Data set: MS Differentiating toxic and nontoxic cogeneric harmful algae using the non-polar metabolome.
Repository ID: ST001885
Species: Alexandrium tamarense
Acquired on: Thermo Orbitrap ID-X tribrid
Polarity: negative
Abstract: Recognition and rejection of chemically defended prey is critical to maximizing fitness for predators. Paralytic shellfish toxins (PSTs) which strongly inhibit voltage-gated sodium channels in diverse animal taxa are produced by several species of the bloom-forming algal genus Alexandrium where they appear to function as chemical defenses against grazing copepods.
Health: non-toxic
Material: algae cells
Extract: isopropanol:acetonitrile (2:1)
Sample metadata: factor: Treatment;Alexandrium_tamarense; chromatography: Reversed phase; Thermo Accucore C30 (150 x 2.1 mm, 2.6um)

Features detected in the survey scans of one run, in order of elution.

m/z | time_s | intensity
857.471 | 137 | 1.0e5
873.501 | 137 | 4.3e5
959.447 | 137 | 4.0e5
1026.492 | 137 | 3.5e5
863.589 | 137 | 2.8e5
913.458 | 137 | 2.6e5
976.564 | 137 | 2.1e5
817.442 | 137 | 2.0e5
833.470 | 137 | 1.7e5
667.911 | 137 | 1.7e5
684.388 | 137 | 1.6e5
622.417 | 137 | 1.5e5
616.406 | 137 | 1.4e5
579.144 | 137 | 1.2e5
571.348 | 137 | 1.0e5
924.570 | 138 | 2.3e5
715.350 | 138 | 2.0e5
897.463 | 138 | 2.0e5
755.382 | 138 | 1.4e5
729.491 | 138 | 4.4e5
941.437 | 138 | 3.7e5
409.263 | 138 | 3.2e5
761.461 | 138 | 3.1e5
989.549 | 138 | 2.6e5
953.146 | 138 | 2.2e5
984.561 | 138 | 1.4e5
355.019 | 138 | 1.4e5
695.401 | 138 | 1.0e5
702.480 | 138 | 1.0e5
741.354 | 139 | 5.4e5
799.464 | 139 | 4.1e5
835.441 | 139 | 4.0e5
819.446 | 139 | 3.7e5
835.488 | 139 | 3.6e5
817.430 | 139 | 3.1e5
502.376 | 139 | 2.6e5
379.234 | 139 | 2.5e5
781.454 | 139 | 2.3e5
834.538 | 139 | 2.2e5
960.450 | 139 | 2.0e5
885.501 | 139 | 1.7e5
630.383 | 139 | 1.6e5
373.010 | 139 | 1.6e5
1094.932 | 139 | 1.5e5
333.229 | 139 | 1.5e5
1034.542 | 139 | 1.4e5
552.368 | 139 | 1.4e5
987.536 | 139 | 1.3e5
561.273 | 139 | 1.2e5
427.158 | 139 | 6.4e5
943.452 | 139 | 3.5e5
437.258 | 139 | 3.2e5
449.312 | 139 | 3.1e5
664.383 | 139 | 2.6e5
231.932 | 139 | 2.6e5
1088.957 | 139 | 2.5e5
655.473 | 139 | 1.9e5
779.438 | 139 | 1.7e5
884.530 | 139 | 1.6e5
718.475 | 139 | 1.5e5
817.475 | 139 | 1.5e5
1028.490 | 139 | 1.5e5
355.227 | 139 | 1.3e5
646.417 | 139 | 1.2e5
481.333 | 139 | 1.1e5
952.616 | 139 | 1.1e5
1067.123 | 139 | 1.1e5
868.945 | 139 | 1.1e5
455.375 | 139 | 1.0e5
861.420 | 140 | 5.3e5
512.360 | 140 | 3.2e5
814.392 | 140 | 2.8e5
849.557 | 140 | 2.7e5
453.290 | 140 | 2.3e5
626.336 | 140 | 1.9e5
925.520 | 140 | 1.2e5
934.590 | 140 | 1.1e5
497.316 | 140 | 1.1e5
909.479 | 140 | 1.1e5
1025.489 | 140 | 5.7e5
946.569 | 140 | 2.6e5
714.444 | 140 | 2.1e5
455.317 | 140 | 2.0e5
846.538 | 140 | 2.0e5
910.585 | 140 | 1.4e5
717.426 | 140 | 1.4e5
715.404 | 140 | 1.4e5
1019.523 | 140 | 1.3e5
341.004 | 140 | 1.1e5
391.001 | 140 | 1.0e5
787.477 | 141 | 2.5e5
411.359 | 141 | 2.4e5
777.447 | 141 | 2.3e5
910.535 | 141 | 1.7e5
493.358 | 141 | 1.2e5
653.427 | 141 | 1.2e5
795.457 | 141 | 1.0e5
915.568 | 142 | 2.1e5
651.339 | 142 | 1.9e5
870.523 | 142 | 1.9e5
